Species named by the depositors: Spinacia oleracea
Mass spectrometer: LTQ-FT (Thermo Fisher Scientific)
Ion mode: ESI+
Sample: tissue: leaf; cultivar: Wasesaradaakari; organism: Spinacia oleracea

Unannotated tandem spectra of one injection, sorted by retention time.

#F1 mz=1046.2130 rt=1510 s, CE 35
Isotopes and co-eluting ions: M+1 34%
Vs (over 60%):
705.3325; 978.3524; 999.6953
S (25 to 60%):
630.3475; 653.3779; 837.0321; 848.3621; 1013.9226
M (5 to 25%):
884.4752

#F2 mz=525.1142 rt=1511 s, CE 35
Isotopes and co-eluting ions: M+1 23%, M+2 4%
Vs (over 60%):
349.1323
S (25 to 60%):
347.0992; 348.1557

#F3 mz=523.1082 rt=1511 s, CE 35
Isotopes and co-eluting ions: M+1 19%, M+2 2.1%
Vs (over 60%):
347.0936

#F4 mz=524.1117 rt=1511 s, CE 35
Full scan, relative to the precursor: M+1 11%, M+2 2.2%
Vs (over 60%):
347.0740; 348.0811

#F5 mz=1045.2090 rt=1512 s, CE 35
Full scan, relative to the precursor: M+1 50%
Vs (over 60%):
882.9594

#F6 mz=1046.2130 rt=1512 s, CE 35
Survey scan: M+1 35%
Vs (over 60%):
759.1274; 995.5516
S (25 to 60%):
622.5278; 844.2593; 854.5946; 1014.0483
M (5 to 25%):
333.3478; 963.2642

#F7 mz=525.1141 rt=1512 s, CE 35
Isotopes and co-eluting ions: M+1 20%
Vs (over 60%):
347.1146; 348.1468; 349.1304

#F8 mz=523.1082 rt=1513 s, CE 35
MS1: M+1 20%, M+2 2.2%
Vs (over 60%):
347.0871

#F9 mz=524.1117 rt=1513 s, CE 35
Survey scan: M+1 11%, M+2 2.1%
Vs (over 60%):
347.1747; 348.1379

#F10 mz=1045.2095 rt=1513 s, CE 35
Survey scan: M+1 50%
Vs (over 60%):
486.2584; 834.3608

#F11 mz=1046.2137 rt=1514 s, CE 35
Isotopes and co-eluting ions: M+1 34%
Vs (over 60%):
1026.8727
S (25 to 60%):
564.7561; 689.8121
M (5 to 25%):
523.3580; 639.1111; 686.1393; 1030.3391

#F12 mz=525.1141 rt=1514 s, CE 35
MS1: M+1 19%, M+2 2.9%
Vs (over 60%):
347.1061; 348.0668; 349.0508

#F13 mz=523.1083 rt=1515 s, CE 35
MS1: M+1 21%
Vs (over 60%):
347.0787

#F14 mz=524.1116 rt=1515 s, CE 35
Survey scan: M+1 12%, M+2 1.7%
Vs (over 60%):
347.0620; 348.0787

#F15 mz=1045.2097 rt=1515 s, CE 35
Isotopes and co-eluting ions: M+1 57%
Vs (over 60%):
1030.1431

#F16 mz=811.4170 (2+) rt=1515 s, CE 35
Vs (over 60%):
680.0555; 736.5408
M (5 to 25%):
665.8123; 666.5089; 680.9570; 722.6125; 727.6330; 737.3815; 787.7791; 788.5220; 793.0912; 1065.3683; 1066.4424; 1164.4498; 1165.5146; 1166.5603; 1221.4718; 1222.5229
W (up to 5%):
308.3019; 657.4778; 671.1141; 723.4886; 728.4769; 793.9930; 994.3743; 995.3774; 1223.5221

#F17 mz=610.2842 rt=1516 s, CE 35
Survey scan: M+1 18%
Vs (over 60%):
397.2773; 448.2111
M (5 to 25%):
195.1006; 236.2040; 365.2277; 366.3132; 368.1727; 398.2634; 436.1887; 449.2098; 577.2298; 578.2974
W (up to 5%):
174.2157; 224.1936; 348.2558; 369.1320; 380.2090; 434.2327; 437.2052; 592.2594

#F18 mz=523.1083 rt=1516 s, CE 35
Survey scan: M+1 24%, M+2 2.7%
Vs (over 60%):
347.0714

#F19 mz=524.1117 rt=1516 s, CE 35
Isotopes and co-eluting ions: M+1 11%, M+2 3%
Vs (over 60%):
347.1614; 348.1392

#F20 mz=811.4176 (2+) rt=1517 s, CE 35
Vs (over 60%):
680.0373; 736.5231
M (5 to 25%):
665.7473; 666.5222; 680.9922; 722.3538; 722.9786; 727.6478; 737.4221; 787.7858; 788.5850; 793.1890; 994.3306; 1065.4314; 1066.4509; 1164.4121; 1165.4651; 1221.4976; 1222.5388
W (up to 5%):
308.1639; 456.2728; 657.2442; 672.0244; 728.5538; 794.1819; 995.4612; 1166.5457; 1223.6274

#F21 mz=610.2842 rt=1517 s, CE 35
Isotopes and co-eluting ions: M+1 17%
Vs (over 60%):
397.2335; 448.2161
M (5 to 25%):
195.1267; 236.1535; 365.2368; 366.2408; 368.2216; 398.2265; 436.0688; 449.2663; 577.2352; 578.3287
W (up to 5%):
174.1004; 192.2103; 224.1839; 336.2524; 337.2325; 348.3044; 369.2937; 404.1393; 434.2426; 437.1760; 592.1961

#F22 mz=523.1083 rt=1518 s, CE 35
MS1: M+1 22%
Vs (over 60%):
347.0876

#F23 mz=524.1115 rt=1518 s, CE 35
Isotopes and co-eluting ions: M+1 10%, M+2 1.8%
Vs (over 60%):
347.1356; 348.1103

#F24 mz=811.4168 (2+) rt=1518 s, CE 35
Vs (over 60%):
680.0306; 736.5357
M (5 to 25%):
665.7802; 666.4288; 680.8658; 722.6344; 737.3646; 788.1033; 793.0802; 793.9823; 1065.4291; 1066.5488; 1164.4130; 1165.4812; 1221.4655; 1222.4596
W (up to 5%):
308.3061; 657.1205; 723.4406; 727.6031; 728.3622; 788.9754; 994.3218; 995.4165; 1166.4395; 1223.5000

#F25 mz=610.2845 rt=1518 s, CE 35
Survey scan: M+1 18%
Vs (over 60%):
397.2418; 448.1390
S (25 to 60%):
398.2532
M (5 to 25%):
195.1038; 236.1723; 365.1885; 366.2953; 368.2454; 436.1958; 449.2594; 577.1755; 578.1953
W (up to 5%):
192.1019; 224.1370; 336.2447; 348.2924; 369.2181; 434.2266; 591.2947; 592.2518

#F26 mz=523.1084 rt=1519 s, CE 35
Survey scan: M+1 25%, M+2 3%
Vs (over 60%):
347.1365

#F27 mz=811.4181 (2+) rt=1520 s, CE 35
Vs (over 60%):
736.6227
S (25 to 60%):
679.7347; 680.4297
M (5 to 25%):
666.0774; 666.8731; 722.6738; 727.6823; 737.4808; 788.0810; 793.5650; 1065.4243; 1066.4294; 1164.4713; 1165.4797; 1221.5642; 1222.5179
W (up to 5%):
308.1727; 671.5383; 681.3484; 723.4637; 728.4078; 780.4393; 994.3691; 995.5012; 1166.4385; 1223.5137; 1358.6775

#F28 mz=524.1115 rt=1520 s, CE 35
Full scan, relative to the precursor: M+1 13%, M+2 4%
Vs (over 60%):
347.0596; 348.0908

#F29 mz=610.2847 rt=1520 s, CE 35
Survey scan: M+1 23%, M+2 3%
Vs (over 60%):
397.2562; 448.2072
S (25 to 60%):
577.2188
M (5 to 25%):
195.1765; 236.1549; 365.2502; 366.3376; 368.1931; 398.1968; 436.0850; 449.2246; 578.2485
W (up to 5%):
174.1642; 192.2475; 224.2143; 336.3181; 369.2685; 380.1996; 413.1797; 434.1578; 437.2390; 591.2755; 592.2122

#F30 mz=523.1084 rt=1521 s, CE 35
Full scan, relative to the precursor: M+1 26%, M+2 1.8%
Vs (over 60%):
347.0660

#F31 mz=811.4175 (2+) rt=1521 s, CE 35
Vs (over 60%):
736.5661
S (25 to 60%):
679.6601; 680.4448
M (5 to 25%):
666.0673; 722.6564; 727.6713; 737.4066; 787.7555; 788.4385; 793.0599; 1065.4407; 1066.4102; 1164.4727; 1165.4504; 1221.4900; 1222.5251
W (up to 5%):
308.2191; 666.9358; 671.5425; 681.4946; 723.4946; 728.4787; 780.2303; 794.0016; 994.3599; 995.4336; 1067.4657; 1166.4106; 1223.5481

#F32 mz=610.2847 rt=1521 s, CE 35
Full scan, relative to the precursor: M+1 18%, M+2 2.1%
Vs (over 60%):
397.1951; 448.1502
S (25 to 60%):
577.2089
M (5 to 25%):
195.1077; 236.1767; 365.2413; 366.2534; 368.1953; 398.2209; 436.1141; 449.2029; 578.2745
W (up to 5%):
174.1809; 224.2727; 336.1100; 348.2022; 369.1638; 434.2496; 437.2316; 592.1938

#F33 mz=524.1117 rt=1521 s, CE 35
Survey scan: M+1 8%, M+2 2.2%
Vs (over 60%):
347.1402; 348.1003

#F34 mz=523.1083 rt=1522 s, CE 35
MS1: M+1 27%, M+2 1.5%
Vs (over 60%):
347.1205

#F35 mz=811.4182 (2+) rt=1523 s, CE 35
Vs (over 60%):
680.0899; 736.6052
S (25 to 60%):
666.1232; 737.4251
M (5 to 25%):
666.9293; 680.9351; 722.7482; 723.4263; 727.8372; 787.8318; 788.4501; 793.1426; 793.8654; 1065.4365; 1066.4000; 1164.4688; 1165.4432; 1166.4775; 1221.4789; 1222.4652
W (up to 5%):
308.1572; 657.8069; 671.2219; 672.0349; 780.3286; 994.3166; 995.4296; 1067.5105; 1137.5601; 1181.6128; 1223.4690

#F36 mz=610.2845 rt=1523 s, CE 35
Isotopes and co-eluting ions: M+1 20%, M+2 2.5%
Vs (over 60%):
397.2001; 448.1769
M (5 to 25%):
195.0990; 236.2302; 365.2399; 366.2144; 368.1631; 398.1903; 436.1324; 449.1812; 577.2523; 578.2700
W (up to 5%):
174.1186; 224.1881; 336.2537; 369.1991; 380.1971; 413.2629; 434.1824; 437.1758; 591.2689; 592.2464

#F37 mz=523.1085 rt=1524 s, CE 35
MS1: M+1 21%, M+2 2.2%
Vs (over 60%):
347.0732

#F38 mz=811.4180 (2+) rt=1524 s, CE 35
Vs (over 60%):
736.5573
S (25 to 60%):
679.7269; 680.4127
M (5 to 25%):
666.1033; 722.5735; 727.5814; 737.5123; 787.8019; 788.4694; 793.5678; 1065.3864; 1164.4943; 1165.4779; 1221.4724; 1222.5927
W (up to 5%):
308.2418; 439.0828; 657.6027; 666.8917; 681.5300; 723.5229; 728.5715; 780.2498; 994.4153; 995.3809; 1066.4800; 1166.3822; 1358.4972

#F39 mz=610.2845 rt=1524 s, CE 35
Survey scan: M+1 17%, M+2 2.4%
Vs (over 60%):
397.1887; 448.1863
S (25 to 60%):
398.1963; 577.2996
M (5 to 25%):
195.0838; 236.1746; 365.2607; 368.1320; 436.1180; 449.1904; 578.3417
W (up to 5%):
174.1258; 196.1886; 224.1275; 337.1588; 348.2819; 366.2350; 369.2205; 380.1168; 413.3403; 434.2043; 591.2296; 592.1656

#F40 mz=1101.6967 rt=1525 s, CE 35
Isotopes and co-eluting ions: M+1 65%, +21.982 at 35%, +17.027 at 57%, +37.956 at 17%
Vs (over 60%):
665.2202
S (25 to 60%):
647.3410; 1083.5007
M (5 to 25%):
339.1795; 485.2480; 486.3155; 504.2875; 607.3672; 891.5386; 892.2709; 1043.4038
W (up to 5%):
372.2638; 391.1717; 514.2502; 536.2311; 632.1376; 745.1783; 834.2605; 970.5488; 988.4502
